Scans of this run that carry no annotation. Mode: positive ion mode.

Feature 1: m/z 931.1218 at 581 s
|mz|Relative intensity|
|:---|:---|
|931.124|100|
|928.643|33|
|928.144|26|
|929.162|24|
|87.045|9|
|908.117|6|
|907.617|4|
|175.132|4|
|908.624|3|
|287.186|3|
|880.617|2|
|117.090|2|
|927.209|2|
|854.596|2|
|795.545|2|
|909.123|2|
|679.467|2|
|341.193|2|
|680.472|2|
|203.125|2|
|737.504|2|
|261.164|2|

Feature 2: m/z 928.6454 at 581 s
|mz|Relative intensity|
|:---|:---|
|928.645|100|
|87.044|79|
|907.618|61|
|908.125|42|
|908.622|20|
|926.159|20|
|175.134|16|
|505.335|16|
|795.546|15|
|926.683|14|
|737.503|14|
|926.638|13|
|909.620|13|
|621.405|13|
|909.117|12|
|925.665|12|
|117.090|11|
|313.199|10|
|261.166|10|
|99.079|10|
|389.254|9|
|563.379|9|

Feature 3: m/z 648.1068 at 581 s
|mz|Relative intensity|
|:---|:---|
|337.105|100|
|648.109|45|
|338.111|18|
|117.090|7|
|646.435|5|
|175.135|4|
|267.173|4|
|645.488|3|
|215.148|3|
|247.163|3|
|487.341|3|
|563.375|3|
|641.118|2|
|186.123|2|
|229.144|2|
|273.696|2|
|646.503|2|
|645.428|2|

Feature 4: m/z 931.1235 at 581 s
|mz|Relative intensity|
|:---|:---|
|931.125|100|
|928.142|34|
|928.645|28|
|929.151|24|
|87.044|8|
|907.622|7|
|908.619|5|
|908.119|4|
|117.090|3|
|927.187|3|
|175.133|3|
|200.118|2|
|878.594|2|
|909.124|2|
|81.030|2|
|99.080|2|
|927.697|2|
|447.293|2|
|795.547|2|
|927.960|2|
|880.969|1|
|316.204|1|

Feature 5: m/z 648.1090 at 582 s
|mz|Relative intensity|
|:---|:---|
|337.104|100|
|648.107|53|
|338.109|18|
|81.030|6|
|646.432|4|
|117.091|4|
|244.168|4|
|273.190|3|
|302.210|3|
|233.174|3|
|429.286|3|
|175.134|3|
|157.122|3|
|186.125|3|
|267.182|3|
|621.423|2|
|409.768|2|
|214.143|2|
|339.104|2|

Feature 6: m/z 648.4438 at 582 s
|mz|Relative intensity|
|:---|:---|
|337.103|100|
|648.441|85|
|338.108|19|
|117.091|6|
|175.133|6|
|81.030|5|
|186.125|5|
|646.425|5|
|215.142|4|
|244.163|4|
|646.781|3|
|248.165|3|
|233.175|3|
|645.778|3|
|646.932|3|
|641.452|2|
|267.174|2|
|641.115|2|
|646.476|2|
|496.335|2|
|273.186|2|
|383.265|2|

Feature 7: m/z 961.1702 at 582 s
|mz|Relative intensity|
|:---|:---|
|961.168|100|
|959.654|19|
|958.692|15|
|958.198|11|
|337.102|6|
|117.091|5|
|957.682|5|
|959.188|5|
|175.133|4|
|958.627|3|
|958.350|3|
|447.293|2|
|957.998|2|
|853.594|2|
|958.099|2|
|598.459|2|
|959.129|2|
|737.495|2|
|959.330|2|
|956.665|2|
|487.322|2|
|332.220|2|

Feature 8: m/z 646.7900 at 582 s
|mz|Relative intensity|
|:---|:---|
|337.105|100|
|338.105|8|
|186.123|8|
|273.185|7|
|117.090|7|
|81.030|6|
|325.220|6|
|621.428|5|
|228.815|5|
|344.903|5|
|467.803|4|
|628.425|4|
|505.323|4|
|331.210|4|
|516.352|4|
|158.959|4|
|545.366|4|
|542.035|3|
|389.252|3|
|620.825|3|

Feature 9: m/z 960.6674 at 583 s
|mz|Relative intensity|
|:---|:---|
|960.666|100|
|958.193|27|
|958.694|23|
|117.091|6|
|957.197|4|
|175.132|4|
|957.685|3|
|959.101|3|
|737.508|3|
|957.633|3|
|563.380|2|
|157.108|2|
|337.107|2|
|101.097|2|
|958.016|2|
|873.590|2|
|853.552|2|
|561.355|2|
|679.465|2|
|793.500|2|
|244.169|2|
|447.288|2|

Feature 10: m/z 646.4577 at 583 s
|mz|Relative intensity|
|:---|:---|
|337.106|100|
|215.145|12|
|117.091|12|
|175.135|10|
|447.286|10|
|81.031|9|
|273.184|8|
|337.064|8|
|305.865|8|
|267.175|7|
|389.247|6|
|248.167|6|
|247.161|6|
|644.491|6|
|186.126|6|
|227.815|6|
|244.167|5|

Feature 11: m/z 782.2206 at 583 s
|mz|Relative intensity|
|:---|:---|
|782.229|100|
|117.089|53|
|779.517|49|
|505.336|35|
|409.266|32|
|780.585|31|
|621.425|30|
|363.909|26|
|389.251|26|
|87.044|26|
|563.382|24|
|99.081|22|
|779.878|22|
|115.078|21|
|313.197|21|
|157.124|20|
|273.186|19|
|776.223|19|
|261.165|18|
|186.122|18|
|778.546|18|
|679.473|17|

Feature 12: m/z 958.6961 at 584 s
|mz|Relative intensity|
|:---|:---|
|958.704|100|
|175.134|46|
|679.469|35|
|957.175|30|
|795.550|28|
|956.218|27|
|680.464|22|
|505.335|21|
|956.976|20|
|99.078|19|
|117.094|18|
|619.405|18|
|389.260|17|
|621.427|17|
|956.712|16|
|337.100|14|
|737.533|14|
|81.031|14|
|563.371|13|
|955.634|13|
|87.045|13|
|930.605|13|

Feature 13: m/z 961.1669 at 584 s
|mz|Relative intensity|
|:---|:---|
|961.169|100|
|958.186|19|
|959.664|15|
|958.695|14|
|959.190|12|
|957.670|4|
|957.178|3|
|117.090|3|
|186.121|2|
|795.538|2|
|957.994|2|
|99.080|2|
|679.467|2|
|101.096|2|
|959.025|1|
|796.541|1|
|233.175|1|
|563.370|1|
|621.415|1|
|175.131|1|
|677.460|1|
|87.048|1|

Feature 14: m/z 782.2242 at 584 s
|mz|Relative intensity|
|:---|:---|
|782.215|100|
|737.508|32|
|621.417|28|
|99.078|27|
|117.089|27|
|525.344|27|
|780.563|26|
|496.328|26|
|101.096|25|
|780.515|24|
|780.218|24|
|400.259|23|
|233.172|23|
|779.505|22|
|779.894|22|
|467.306|22|
|364.247|22|
|679.463|20|
|313.202|20|
|445.275|19|
|157.124|19|
|699.471|19|

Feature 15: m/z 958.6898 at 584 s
|mz|Relative intensity|
|:---|:---|
|958.690|100|
|505.338|19|
|621.413|19|
|679.453|16|
|563.371|16|
|186.125|16|
|99.079|15|
|337.104|14|
|371.244|14|
|487.324|14|
|117.090|14|
|233.170|13|
|737.500|13|
|175.132|12|
|955.743|12|
|795.557|12|
|950.185|12|
|619.413|11|
|447.290|11|
|936.629|10|
|956.209|10|
|854.578|10|

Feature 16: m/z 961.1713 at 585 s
|mz|Relative intensity|
|:---|:---|
|961.167|100|
|958.690|18|
|959.658|17|
|958.192|15|
|959.191|13|
|117.090|4|
|795.539|3|
|621.423|3|
|957.662|3|
|737.495|2|
|233.179|2|
|957.188|2|
|679.456|2|
|447.294|2|
|337.106|2|
|912.635|2|
|175.127|2|
|81.032|1|
|563.373|1|
|680.454|1|
|313.198|1|
|796.542|1|

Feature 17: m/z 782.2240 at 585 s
|mz|Relative intensity|
|:---|:---|
|782.220|100|
|525.353|50|
|101.096|45|
|737.506|45|
|467.316|39|
|302.212|36|
|380.247|32|
|117.091|32|
|780.227|32|
|505.331|30|
|175.130|30|
|779.527|30|
|583.394|28|
|603.405|27|
|81.031|27|
|87.044|26|
|233.172|24|
|273.190|23|
|780.565|23|
|554.869|22|
|344.897|22|
|438.291|21|

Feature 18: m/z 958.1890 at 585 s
|mz|Relative intensity|
|:---|:---|
|958.187|100|
|795.545|31|
|621.424|30|
|175.131|27|
|737.507|25|
|117.092|24|
|99.081|23|
|956.204|17|
|955.719|15|
|563.353|15|
|447.299|14|
|337.109|13|
|680.467|12|
|87.045|12|
|101.095|12|
|796.537|12|
|505.338|11|
|233.175|11|
|679.460|11|
|911.621|11|
|313.200|11|
|885.410|11|

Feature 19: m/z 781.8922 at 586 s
|mz|Relative intensity|
|:---|:---|
|87.044|100|
|781.881|97|
|737.503|77|
|496.328|76|
|779.520|76|
|115.075|72|
|325.219|72|
|117.090|69|
|233.177|59|
|447.289|59|
|554.883|58|
|525.349|57|
|563.375|53|
|679.469|53|
|776.879|52|
|389.250|50|
|467.810|49|
|101.096|49|
|776.533|47|
|438.787|43|
|641.438|41|
|467.311|40|

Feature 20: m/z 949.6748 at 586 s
|mz|Relative intensity|
|:---|:---|
|117.090|100|
|945.637|53|
|273.187|44|
|87.044|44|
|302.207|40|
|244.167|38|
|679.455|35|
|946.634|35|
|291.215|34|
|175.134|33|
|946.142|32|
|215.144|32|
|233.174|31|
|737.506|31|
|563.375|29|
|795.540|27|
|101.094|26|
|360.256|26|
|157.125|25|
|331.225|25|
|680.465|25|
|186.127|23|

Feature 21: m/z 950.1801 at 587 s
|mz|Relative intensity|
|:---|:---|
|117.090|100|
|244.165|56|
|737.507|55|
|186.123|48|
|101.095|43|
|946.146|41|
|233.173|39|
|945.657|37|
|175.136|36|
|215.146|36|
|679.461|33|
|853.583|29|
|118.094|28|
|302.210|28|
|99.081|27|
|157.122|27|
|273.184|26|
|447.309|26|
|563.374|24|
|946.643|24|
|795.547|24|
|87.042|22|

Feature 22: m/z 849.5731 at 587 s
|mz|Relative intensity|
|:---|:---|
|849.577|100|
|847.599|39|
|845.599|14|
|847.093|13|
|845.567|13|
|337.107|12|
|847.671|11|
|826.588|11|
|99.080|11|
|206.142|10|
|827.579|9|
|157.125|9|
|827.067|8|
|845.672|8|
|846.104|7|
|846.588|7|
|563.401|7|
|566.428|7|
|845.310|7|
|87.042|6|
|450.799|6|
|649.448|6|

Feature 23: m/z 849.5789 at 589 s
|mz|Relative intensity|
|:---|:---|
|849.577|100|
|847.598|33|
|847.103|23|
|337.100|9|
|808.002|9|
|847.665|8|
|827.577|8|
|826.567|7|
|827.084|6|
|846.089|6|
|845.075|6|
|99.080|6|
|157.117|6|
|846.585|5|
|845.569|5|
|828.086|5|
|371.231|4|
|117.094|4|
|233.173|4|
|485.294|4|
|87.043|4|
|338.131|3|

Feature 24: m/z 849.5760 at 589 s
|mz|Relative intensity|
|:---|:---|
|849.575|100|
|847.598|23|
|847.103|18|
|846.577|9|
|826.568|8|
|847.669|8|
|845.566|7|
|846.087|6|
|827.078|6|
|847.253|6|
|175.134|6|
|203.125|5|
|157.123|5|
|846.907|5|
|845.110|5|
|846.650|4|
|808.008|4|
|250.206|4|
|99.079|4|
|354.241|4|
|796.554|3|
|847.526|3|

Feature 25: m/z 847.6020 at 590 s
|mz|Relative intensity|
|:---|:---|
|844.576|100|
|847.599|70|
|844.058|57|
|843.557|46|
|845.089|40|
|845.586|33|
|117.093|27|
|157.123|19|
|827.094|19|
|826.570|19|
|845.021|17|
|845.677|13|
|829.056|12|
|845.532|12|
|563.410|12|
|846.060|11|
|821.573|11|
|176.139|11|
|805.531|11|
|828.559|10|
|242.093|10|
|704.627|10|

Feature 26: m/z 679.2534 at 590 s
|mz|Relative intensity|
|:---|:---|
|365.136|100|
|337.105|58|
|366.138|23|
|677.409|20|
|338.107|11|
|367.145|7|
|631.410|3|
|675.949|3|
|676.470|3|
|298.271|3|
|339.114|2|
|243.099|2|
|551.316|2|
|677.587|2|
|664.626|2|

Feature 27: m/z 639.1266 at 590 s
|mz|Relative intensity|
|:---|:---|
|117.092|100|
|99.081|95|
|389.254|94|
|87.042|71|
|438.287|69|
|302.206|68|
|233.176|66|
|637.439|64|
|175.134|64|
|244.167|63|
|496.332|63|
|409.268|52|
|380.247|50|
|467.310|50|
|81.031|45|
|621.420|45|
|636.942|45|
|351.222|45|
|447.300|42|
|215.148|41|
|247.829|39|
|157.122|35|

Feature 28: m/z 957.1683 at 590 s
|mz|Relative intensity|
|:---|:---|
|957.161|100|
|853.588|24|
|937.148|23|
|87.045|23|
|936.643|20|
|447.296|20|
|621.425|19|
|795.543|19|
|737.505|18|
|954.670|17|
|679.464|17|
|175.133|15|
|389.255|14|
|563.374|14|
|505.337|13|
|117.091|13|
|955.179|11|
|738.508|11|
|937.633|11|
|203.130|10|
|796.556|10|
|938.143|9|

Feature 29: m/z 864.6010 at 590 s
|mz|Relative intensity|
|:---|:---|
|864.603|100|
|860.919|43|
|860.579|39|
|862.127|28|
|861.263|22|
|861.591|21|
|337.105|18|
|175.133|15|
|862.624|13|
|783.872|10|
|860.256|9|
|203.126|9|
|795.543|9|
|861.713|9|
|862.279|8|
|698.482|8|
|861.455|8|
|581.437|8|
|87.044|7|
|157.126|7|
|365.135|7|
|863.041|7|

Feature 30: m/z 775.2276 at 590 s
|mz|Relative intensity|
|:---|:---|
|175.132|100|
|117.091|97|
|99.081|91|
|447.296|84|
|496.332|74|
|389.251|71|
|438.292|70|
|244.166|64|
|554.378|64|
|273.185|61|
|525.350|60|
|233.178|58|
|679.475|56|
|325.228|50|
|157.122|45|
|409.267|45|
|467.806|45|
|337.106|44|
|737.505|44|
|215.144|43|
|305.871|43|
|621.419|41|

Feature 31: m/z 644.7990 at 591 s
|mz|Relative intensity|
|:---|:---|
|117.092|100|
|215.144|88|
|447.291|69|
|81.030|63|
|305.875|62|
|467.314|60|
|247.829|57|
|175.131|56|
|87.044|56|
|505.337|54|
|331.229|50|
|409.271|49|
|621.418|47|
|99.082|47|
|233.174|45|
|438.796|43|
|496.332|43|
|642.444|43|
|389.252|42|
|337.110|42|
|267.182|41|
|115.078|40|

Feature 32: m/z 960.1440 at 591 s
|mz|Relative intensity|
|:---|:---|
|960.146|100|
|958.183|52|
|957.665|32|
|957.169|28|
|87.044|9|
|937.150|6|
|117.090|5|
|937.640|4|
|737.503|4|
|936.630|4|
|795.550|3|
|679.479|3|
|563.375|3|
|505.342|3|
|621.428|3|
|273.192|3|
|115.074|3|
|175.137|3|
|447.290|3|
|233.174|2|
|853.593|2|
|255.163|2|

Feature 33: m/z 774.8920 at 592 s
|mz|Relative intensity|
|:---|:---|
|438.290|100|
|117.092|88|
|99.080|76|
|175.134|74|
|467.307|72|
|525.352|71|
|101.097|67|
|409.272|63|
|157.101|61|
|81.031|57|
|496.331|56|
|496.830|55|
|505.331|55|
|325.222|51|
|305.872|51|
|737.504|49|
|115.075|49|
|679.462|49|
|525.858|47|
|87.044|47|
|583.386|47|
|389.251|46|

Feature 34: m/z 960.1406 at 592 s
|mz|Relative intensity|
|:---|:---|
|960.146|100|
|958.181|33|
|957.664|28|
|957.168|28|
|87.045|10|
|936.636|7|
|937.147|4|
|937.648|3|
|99.081|3|
|795.542|3|
|737.501|3|
|203.132|2|
|679.459|2|
|938.130|2|
|447.291|2|
|175.130|2|
|117.091|2|
|505.338|2|
|389.252|2|
|911.633|2|
|853.584|2|
|958.014|2|

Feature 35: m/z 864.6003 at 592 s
|mz|Relative intensity|
|:---|:---|
|864.603|100|
|860.917|37|
|862.635|26|
|860.582|15|
|862.120|12|
|861.258|8|
|365.134|8|
|258.163|7|
|117.093|7|
|264.188|6|
|860.212|6|
|87.046|6|
|861.595|6|
|255.235|5|
|543.458|5|
|786.555|5|
|860.376|5|
|365.101|5|
|157.121|5|
|206.145|5|
|692.631|5|
|860.323|5|

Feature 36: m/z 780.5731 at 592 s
|mz|Relative intensity|
|:---|:---|
|467.311|100|
|117.090|87|
|554.874|85|
|525.351|82|
|438.291|78|
|99.080|78|
|737.500|78|
|467.809|73|
|87.044|72|
|409.268|71|
|563.383|71|
|505.335|68|
|496.833|65|
|389.253|61|
|175.132|60|
|679.456|57|
|447.286|54|
|496.330|52|
|380.250|51|
|157.101|50|
|554.375|49|
|525.850|47|

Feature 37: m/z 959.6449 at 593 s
|mz|Relative intensity|
|:---|:---|
|959.643|100|
|957.668|32|
|957.166|29|
|936.641|8|
|937.137|7|
|87.045|7|
|937.645|3|
|737.498|3|
|956.709|3|
|679.458|3|
|505.338|2|
|956.167|2|
|853.586|2|
|81.031|2|
|563.383|2|
|233.175|2|
|955.691|2|
|795.543|2|
|117.092|2|
|956.219|2|
|957.984|2|
|175.129|2|

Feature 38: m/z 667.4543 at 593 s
|mz|Relative intensity|
|:---|:---|
|667.453|100|
|665.564|17|
|311.293|14|
|603.412|12|
|664.467|12|
|665.807|11|
|87.046|10|
|117.091|9|
|325.213|8|
|337.103|8|
|115.080|8|
|365.141|8|
|214.131|7|
|648.437|7|
|664.985|7|
|302.198|7|
|370.376|7|
|380.255|7|
|505.336|7|
|247.837|6|
|438.800|6|
|173.119|6|

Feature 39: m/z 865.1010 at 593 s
|mz|Relative intensity|
|:---|:---|
|865.104|100|
|862.622|46|
|863.579|32|
|861.244|20|
|862.122|17|
|863.125|15|
|860.908|14|
|115.076|9|
|365.136|9|
|581.419|9|
|842.253|9|
|337.108|9|
|841.943|8|
|87.045|8|
|783.886|8|
|861.537|8|
|862.912|8|
|81.031|7|
|429.293|7|
|339.064|7|
|406.336|7|
|384.835|7|

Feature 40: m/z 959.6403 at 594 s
|mz|Relative intensity|
|:---|:---|
|959.644|100|
|957.167|39|
|957.667|35|
|87.044|9|
|936.639|7|
|937.137|7|
|937.643|5|
|737.506|3|
|795.542|3|
|958.006|3|
|950.182|3|
|955.201|3|
|447.304|3|
|679.458|3|
|99.079|2|
|955.683|2|
|417.251|2|
|371.243|2|
|957.304|2|
|956.710|2|
|907.609|2|
|908.617|2|

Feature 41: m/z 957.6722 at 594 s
|mz|Relative intensity|
|:---|:---|
|957.663|100|
|937.136|35|
|87.043|28|
|936.648|26|
|937.642|26|
|954.689|16|
|853.583|16|
|99.081|15|
|955.197|14|
|117.090|12|
|737.500|11|
|233.172|11|
|955.697|11|
|505.359|10|
|956.007|10|
|679.460|9|
|911.640|9|
|203.126|9|
|907.616|8|
|563.387|8|
|447.288|8|
|908.117|7|

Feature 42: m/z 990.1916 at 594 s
|mz|Relative intensity|
|:---|:---|
|990.194|100|
|988.688|21|
|987.721|12|
|988.197|11|
|987.679|9|
|117.096|8|
|986.185|8|
|960.137|7|
|903.124|6|
|987.195|6|
|987.250|6|
|901.578|5|
|985.682|5|
|259.158|5|
|621.419|5|
|960.660|5|
|962.155|4|
|979.581|4|
|880.475|4|
|961.165|4|
|650.328|4|
|680.465|4|

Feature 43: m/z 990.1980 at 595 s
|mz|Relative intensity|
|:---|:---|
|990.190|100|
|988.674|35|
|987.206|22|
|988.216|14|
|987.714|12|
|255.161|9|
|429.293|7|
|986.709|7|
|879.624|7|
|233.167|6|
|987.095|6|
|87.045|6|
|795.547|6|
|960.146|6|
|337.104|5|
|206.142|5|
|784.201|5|
|986.488|4|
|349.270|4|
|447.296|4|
|254.773|4|
|937.996|4|

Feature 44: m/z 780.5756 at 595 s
|mz|Relative intensity|
|:---|:---|
|117.091|100|
|467.309|88|
|438.286|74|
|737.503|65|
|99.080|64|
|267.175|47|
|438.788|47|
|409.268|46|
|215.144|45|
|496.830|45|
|679.459|44|
|554.872|43|
|101.098|43|
|389.256|43|
|612.416|42|
|621.417|42|
|554.372|41|
|380.246|40|
|447.288|40|
|563.378|38|
|505.336|38|
|186.124|37|

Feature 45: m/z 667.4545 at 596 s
|mz|Relative intensity|
|:---|:---|
|667.458|100|
|665.805|7|
|247.830|6|
|665.463|5|
|248.165|5|
|117.090|5|
|665.574|4|
|647.635|4|
|186.126|4|
|300.289|4|
|306.207|4|
|175.131|4|
|286.861|4|
|305.868|4|
|438.291|3|
|233.176|3|
|648.107|3|
|273.189|3|
|157.120|3|
|244.164|3|
|264.269|3|
|365.131|3|

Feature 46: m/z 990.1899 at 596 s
|mz|Relative intensity|
|:---|:---|
|990.191|100|
|988.675|27|
|987.202|15|
|987.712|9|
|987.687|8|
|988.204|7|
|986.687|6|
|337.102|5|
|365.130|5|
|81.031|4|
|987.136|4|
|87.043|3|
|939.001|3|
|785.538|3|
|371.253|3|
|503.368|2|
|603.427|2|
|487.302|2|
|783.545|2|
|965.658|2|
|980.068|2|
|503.316|2|

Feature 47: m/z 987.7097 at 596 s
|mz|Relative intensity|
|:---|:---|
|987.710|100|
|737.513|33|
|986.197|32|
|902.610|27|
|796.541|18|
|960.662|16|
|985.757|16|
|902.086|15|
|851.657|14|
|939.756|14|
|176.138|14|
|217.166|13|
|904.119|12|
|977.216|12|
|620.398|12|
|563.380|12|
|826.389|12|
|852.572|12|
|381.114|11|
|901.607|11|
|917.994|11|
|337.103|10|

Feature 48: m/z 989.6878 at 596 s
|mz|Relative intensity|
|:---|:---|
|989.685|100|
|987.204|16|
|987.721|14|
|986.205|6|
|337.105|5|
|117.090|4|
|986.706|4|
|960.651|3|
|986.667|3|
|679.470|2|
|795.538|2|
|795.586|2|
|853.589|2|
|986.119|2|
|115.075|2|
|505.336|2|
|447.294|2|
|987.541|2|
|590.952|2|
|969.675|2|
|936.657|2|
|965.654|2|

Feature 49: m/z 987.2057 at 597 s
|mz|Relative intensity|
|:---|:---|
|987.209|100|
|389.259|30|
|447.289|27|
|233.174|20|
|157.122|20|
|901.611|20|
|87.045|18|
|175.134|18|
|902.093|18|
|853.573|17|
|621.407|12|
|449.203|11|
|617.330|11|
|101.072|11|
|984.668|11|
|983.647|11|
|455.301|10|
|83.088|10|
|82.938|10|
|476.328|10|
|650.470|10|
|117.095|9|

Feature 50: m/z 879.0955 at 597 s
|mz|Relative intensity|
|:---|:---|
|879.098|100|
|876.131|47|
|157.126|30|
|670.452|26|
|826.898|25|
|784.215|24|
|875.929|24|
|875.627|24|
|874.918|23|
|447.300|23|
|337.104|22|
|877.119|21|
|175.127|20|
|496.840|20|
|875.698|20|
|342.207|20|
|313.202|19|
|876.611|19|
|342.918|19|
|875.104|18|
|844.050|17|
|396.114|16|

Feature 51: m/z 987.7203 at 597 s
|mz|Relative intensity|
|:---|:---|
|987.715|100|
|986.206|47|
|186.124|40|
|117.091|34|
|795.554|33|
|175.125|26|
|563.376|25|
|853.590|20|
|157.122|20|
|901.614|19|
|960.135|19|
|783.870|18|
|903.145|18|
|677.429|18|
|193.148|16|
|737.500|16|
|926.520|16|
|81.032|16|
|447.300|16|
|903.010|16|
|984.217|16|
|215.149|15|

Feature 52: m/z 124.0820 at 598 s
|mz|Relative intensity|
|:---|:---|
|124.086|100|
|83.061|6|
|95.071|2|
|115.964|1|

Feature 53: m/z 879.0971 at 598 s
|mz|Relative intensity|
|:---|:---|
|879.092|100|
|876.113|22|
|876.640|17|
|157.123|15|
|337.096|11|
|875.655|10|
|525.345|9|
|856.586|8|
|186.123|8|
|668.137|8|
|830.949|8|
|855.593|7|
|783.876|7|
|877.112|7|
|217.096|6|
|667.550|6|
|679.458|6|
|795.495|6|
|877.316|6|
|784.448|6|
|790.090|6|
|856.112|6|

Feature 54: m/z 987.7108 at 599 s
|mz|Relative intensity|
|:---|:---|
|987.707|100|
|505.339|26|
|87.043|25|
|986.197|25|
|679.456|23|
|117.088|17|
|563.393|16|
|175.134|14|
|983.751|14|
|115.076|13|
|823.527|12|
|854.599|12|
|429.279|12|
|985.198|11|
|564.382|11|
|901.620|10|
|795.567|10|
|145.084|10|
|981.569|9|
|159.138|9|
|796.543|9|
|271.147|9|

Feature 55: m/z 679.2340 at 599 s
|mz|Relative intensity|
|:---|:---|
|365.137|100|
|337.105|54|
|366.137|25|
|338.106|13|
|677.406|13|
|551.334|4|
|676.461|3|
|631.402|3|
|677.482|3|
|117.091|2|

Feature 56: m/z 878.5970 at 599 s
|mz|Relative intensity|
|:---|:---|
|878.600|100|
|876.623|30|
|876.129|21|
|874.613|10|
|875.110|9|
|337.109|9|
|525.854|8|
|81.030|8|
|856.091|8|
|876.691|8|
|117.091|7|
|707.481|6|
|855.571|6|
|873.633|5|
|874.122|5|
|825.209|5|
|641.424|5|
|853.614|5|
|670.967|5|
|844.584|5|
|137.112|4|
|505.332|4|

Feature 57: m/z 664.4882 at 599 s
|mz|Relative intensity|
|:---|:---|
|267.178|100|
|81.030|94|
|621.421|91|
|389.252|87|
|186.123|82|
|215.149|74|
|496.338|66|
|661.446|65|
|563.378|60|
|429.277|56|
|660.131|50|
|273.190|49|
|371.243|48|
|351.225|45|
|409.260|44|
|244.170|42|
|305.877|41|
|87.044|41|
|363.915|40|
|505.330|39|

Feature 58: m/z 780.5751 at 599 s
|mz|Relative intensity|
|:---|:---|
|467.310|100|
|447.295|80|
|737.508|71|
|409.269|69|
|679.461|66|
|438.290|66|
|99.081|58|
|117.091|57|
|554.374|56|
|363.915|53|
|583.895|53|
|621.418|51|
|525.347|50|
|496.329|50|
|186.126|44|
|325.224|44|
|175.129|44|
|505.344|43|
|305.873|42|
|467.809|42|
|563.380|39|
|612.421|38|

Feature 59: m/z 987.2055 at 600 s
|mz|Relative intensity|
|:---|:---|
|987.202|100|
|985.231|23|
|966.167|17|
|984.739|17|
|87.043|17|
|965.663|16|
|679.459|16|
|853.585|15|
|621.425|15|
|175.126|14|
|737.498|14|
|117.090|14|
|983.701|13|
|99.081|11|
|563.384|10|
|145.085|9|
|564.380|9|
|796.549|9|
|738.511|9|
|158.130|8|
|81.033|8|
|545.374|8|

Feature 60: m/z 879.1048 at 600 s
|mz|Relative intensity|
|:---|:---|
|879.096|100|
|876.630|18|
|876.136|16|
|157.122|12|
|99.081|8|
|855.596|7|
|322.716|6|
|877.131|6|
|337.103|5|
|877.068|5|
|856.093|5|
|861.013|5|
|780.094|5|
|679.447|4|
|874.601|4|
|856.594|4|
|411.290|4|
|186.117|4|
|728.499|4|
|857.112|4|
|123.080|4|
|798.046|4|

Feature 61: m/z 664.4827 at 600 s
|mz|Relative intensity|
|:---|:---|
|267.176|100|
|447.289|90|
|87.044|83|
|563.377|81|
|305.873|77|
|273.189|77|
|247.834|71|
|186.123|67|
|409.770|62|
|438.287|61|
|505.343|57|
|244.168|55|
|467.304|52|
|248.167|52|
|661.461|52|
|325.219|48|
|233.173|47|
|621.418|47|
|117.094|46|
|344.907|44|
|389.247|44|
|371.242|40|

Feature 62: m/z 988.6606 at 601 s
|mz|Relative intensity|
|:---|:---|
|988.663|100|
|986.688|32|
|986.185|21|
|87.044|10|
|985.744|7|
|965.672|7|
|985.228|6|
|853.585|6|
|737.502|6|
|117.089|6|
|966.156|6|
|447.288|5|
|313.198|5|
|175.133|4|
|795.551|3|
|337.107|3|
|966.660|3|
|621.417|3|
|931.122|3|
|986.998|3|
|506.336|3|
|505.354|3|

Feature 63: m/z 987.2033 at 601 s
|mz|Relative intensity|
|:---|:---|
|987.199|100|
|87.043|39|
|737.501|25|
|621.422|22|
|679.460|22|
|117.089|17|
|795.530|15|
|563.375|15|
|233.170|14|
|979.206|13|
|984.711|13|
|985.237|13|
|175.133|13|
|447.293|13|
|967.159|13|
|505.332|12|
|965.642|12|
|81.031|11|
|738.510|11|
|966.650|11|
|983.708|11|
|796.541|10|

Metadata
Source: Homo sapiens
Acquired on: maXis
Study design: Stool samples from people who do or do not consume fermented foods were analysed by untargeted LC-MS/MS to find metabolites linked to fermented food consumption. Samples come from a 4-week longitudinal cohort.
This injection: material: feces
Dataset: Danone fermentation study
